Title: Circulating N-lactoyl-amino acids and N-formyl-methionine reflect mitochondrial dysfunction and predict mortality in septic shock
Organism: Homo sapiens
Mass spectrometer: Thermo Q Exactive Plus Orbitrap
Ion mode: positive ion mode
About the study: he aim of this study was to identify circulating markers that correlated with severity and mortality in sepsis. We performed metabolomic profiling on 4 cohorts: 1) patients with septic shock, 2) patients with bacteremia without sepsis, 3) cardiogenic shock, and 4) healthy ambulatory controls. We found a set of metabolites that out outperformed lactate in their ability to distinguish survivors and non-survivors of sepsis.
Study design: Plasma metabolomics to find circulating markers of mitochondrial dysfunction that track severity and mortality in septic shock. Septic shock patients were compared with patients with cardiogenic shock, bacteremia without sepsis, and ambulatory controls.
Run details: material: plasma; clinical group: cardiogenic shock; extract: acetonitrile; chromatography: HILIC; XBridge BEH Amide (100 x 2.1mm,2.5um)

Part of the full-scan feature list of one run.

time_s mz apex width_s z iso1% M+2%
84 83.050 1.3e6 6 - - -
84 115.050 4.7e5 5 - - -
84 151.110 4.3e5 5 - - -
84 126.093 4.2e5 7 - - -
84 167.092 4.1e5 5 - - -
84 97.040 3.7e5 5 - - -
87 74.096 9.3e5 5 - - -
87 141.091 2.3e5 5 - - -
87 129.091 1.7e5 6 - - -
87 279.159 1.7e5 7 - - -
87 100.112 1.6e5 7 - - -
87 169.122 1.5e5 7 - - -
87 136.076 9.1e4 5 - - -
87 129.055 8.9e4 6 - - -
88 581.239 1.1e6 3 - - -
88 88.076 8.9e5 6 - - -
88 172.133 7.8e5 3 - - -
88 273.054 7.6e5 5 - - -
88 110.060 5.6e5 8 - - -
88 93.070 5.5e5 6 - - -
88 99.080 5.3e5 6 - - -
88 89.840 4.8e5 3 - - -
88 109.101 4.7e5 6 - - -
88 183.101 4.5e5 8 - - -
88 299.138 4.1e5 6 - - -
88 118.065 3.7e5 6 - - -
88 130.086 3.5e5 5 - - -
88 88.287 3.5e5 3 - - -
88 234.031 3.4e5 5 - - -
88 155.107 2.9e5 6 - - -
88 283.107 2.9e5 5 - - -
88 83.085 2.9e5 5 - - -
88 171.149 2.8e5 6 - - -
88 115.075 2.7e5 15 - - -
88 191.164 2.5e5 5 - - -
88 123.117 2.5e5 6 - - -
88 111.080 2.2e5 6 - - -
88 612.519 2.1e5 5 - - -
88 128.107 1.9e5 5 - - -
88 98.983 1.7e5 8 - - -
88 107.085 1.5e5 15 - - -
88 89.615 1.4e5 5 - - -
88 167.106 1.1e5 7 - - -
88 153.091 1.0e5 3 - - -
89 830.567 1.1e6 5 1 49 -
89 330.264 1.0e6 5 1 27 -
89 804.553 9.8e5 6 1 51 -
89 149.117 8.6e5 7 - - -
89 816.589 6.8e5 5 1 66 -
89 92.731 6.0e5 6 - - -
89 848.652 5.9e5 6 - - -
89 262.038 5.8e5 7 - - -
89 87.398 5.4e5 3 - - -
89 125.000 4.8e5 3 - - -
89 321.190 3.4e5 6 - - -
89 227.164 3.4e5 5 - - -
89 846.637 3.2e5 6 - - -
89 495.029 3.2e5 6 - - -
89 850.668 3.1e5 9 1 77 -
89 131.107 3.1e5 5 - - -
89 92.843 3.0e5 5 - - -
89 338.217 2.8e5 7 - - -
89 860.615 2.6e5 5 - - -
89 210.112 2.5e5 7 - - -
89 876.681 2.4e5 10 1 60 -
89 300.134 2.3e5 27 - - -
89 776.559 2.2e5 5 - - -
89 205.097 2.2e5 8 - - -
89 279.064 1.8e5 5 - - -
89 155.143 1.7e5 6 - - -
89 872.651 1.7e5 5 - - -
89 122.096 1.6e5 6 - - -
90 89.728 1.1e6 5 - - -
90 290.069 9.3e5 8 1 10 -
90 90.176 8.9e5 7 - - -
90 89.952 6.8e5 6 - - -
90 363.216 6.3e5 7 - - -
90 820.583 6.2e5 5 1 60 -
90 764.557 4.1e5 5 1 47 -
90 822.597 3.7e5 7 1 61 -
90 325.248 3.4e5 5 - - -
90 86.726 2.8e5 7 - - -
90 251.185 2.5e5 5 - - -
90 748.526 2.4e5 6 - - -
90 753.561 1.9e5 12 - - -
90 85.284 1.8e5 5 - - -
90 878.697 1.7e5 12 - - -
90 92.955 1.6e5 6 - - -
91 589.968 8.3e5 7 1 26 -
91 137.071 8.0e5 5 - - -
91 84.619 7.4e5 5 - - -
91 750.543 4.4e5 8 1 53 -
91 773.622 2.7e5 10 - - -
91 778.537 2.5e5 6 - - -
91 824.612 2.0e5 7 - - -
91 195.639 1.7e5 5 - - -
91 790.538 1.3e5 6 - - -
93 125.000 9.8e5 12 - - -
93 764.522 7.4e5 8 1 50 -
93 754.538 5.7e5 7 1 47 -
93 84.060 4.7e5 7 - - -
93 724.526 4.0e5 7 1 29 -
93 792.552 3.9e5 9 - - -
93 86.096 3.4e5 13 - - -
93 153.068 2.9e5 7 - - -
93 394.222 2.5e5 10 - - -
93 90.289 2.1e5 8 - - -
93 87.621 2.0e5 6 - - -
93 740.558 1.5e5 5 - - -
93 726.541 1.4e5 6 - - -
93 71.072 1.3e5 6 - - -
93 82.506 1.2e5 5 - - -
94 80.049 1.0e6 6 - - -
94 768.552 9.5e5 7 1 51 -
94 492.102 8.8e5 7 1 22 -
94 770.566 8.2e5 7 1 48 -
94 766.537 5.8e5 7 - - -
94 718.572 5.1e5 8 1 49 -
94 189.639 4.6e5 8 - - -
94 716.558 2.6e5 7 - - -
94 111.117 2.2e5 8 - - -
94 85.841 2.0e5 7 - - -
94 84.171 1.9e5 6 - - -
94 151.063 1.7e5 9 - - -
94 189.890 1.7e5 9 - - -
94 86.095 1.3e5 10 - - -
94 799.636 1.2e5 7 - - -
95 81.393 6.6e5 7 - - -
95 740.522 6.5e5 6 1 46 -
95 742.537 6.3e5 7 1 58 -
95 704.523 6.2e5 6 1 27 -
95 135.101 6.1e5 7 - - -
95 772.618 5.9e5 8 - - -
95 431.315 5.8e5 7 - - -
95 84.730 4.5e5 7 - - -
95 718.538 4.3e5 5 1 32 -
95 72.081 3.6e5 63 - - -
95 752.558 3.5e5 9 - - -
95 610.430 3.3e5 7 - - -
95 81.504 2.8e5 5 - - -
95 800.613 2.6e5 9 - - -
95 90.091 2.2e5 16 - - -
95 615.983 2.1e5 8 - - -
95 211.144 2.0e5 9 - - -
95 825.654 1.8e5 10 - - -
95 140.011 1.6e5 12 - - -
95 81.617 1.4e5 6 - - -
96 98.984 7.4e5 12 - - -
96 716.522 7.3e5 7 1 44 -
96 798.563 6.6e5 3 1 33 -
96 111.055 6.4e5 5 - - -
96 193.143 4.2e5 5 - - -
96 196.084 3.4e5 3 - - -
96 130.065 3.3e5 8 - - -
96 720.552 3.0e5 7 - - -
96 234.133 2.8e5 6 - - -
96 159.101 2.8e5 6 - - -
96 143.107 2.4e5 8 - - -
96 87.622 2.3e5 9 - - -
96 720.587 2.3e5 8 1 51 -
96 800.577 2.0e5 7 - - -
96 153.127 1.9e5 15 - - -
96 87.733 9.3e4 6 - - -
97 70.442 1.1e6 4 - - -
97 776.579 9.6e5 6 1 39 -
97 329.232 5.0e5 5 - - -
97 454.389 4.6e5 5 - - -
97 612.984 4.5e5 5 - - -
97 448.342 4.4e5 5 - - -
97 256.300 3.7e5 5 - - -
97 452.373 3.2e5 5 - - -
97 466.299 3.2e5 4 - - -
97 591.318 3.0e5 5 - - -
97 450.357 2.7e5 5 - - -
97 605.963 2.7e5 5 - - -
97 581.292 2.7e5 6 - - -
97 324.045 2.6e5 4 - - -
97 582.244 2.5e5 7 - - -
97 596.415 2.3e5 4 - - -
97 84.505 2.3e5 6 - - -
97 197.128 2.2e5 6 - - -
97 807.632 2.1e5 5 - - -
97 717.557 2.1e5 8 - - -
97 805.620 1.6e5 5 - - -
97 539.430 1.6e5 5 - - -
97 448.988 1.4e5 5 - - -
97 125.096 1.4e5 5 - - -
97 472.218 1.3e5 5 - - -
97 251.200 1.3e5 8 - - -
97 223.169 1.2e5 7 - - -
97 170.117 1.1e5 7 - - -
97 165.112 1.1e5 6 - - -
97 441.070 1.1e5 6 - - -
97 239.164 9.5e4 5 - - -
98 689.558 1.2e6 5 1 36 -
98 649.989 1.2e6 6 1 34 -
98 396.310 1.1e6 5 - - -
98 394.295 1.1e6 5 1 33 -
98 785.649 9.9e5 6 1 63 -
98 809.650 9.5e5 5 1 41 -
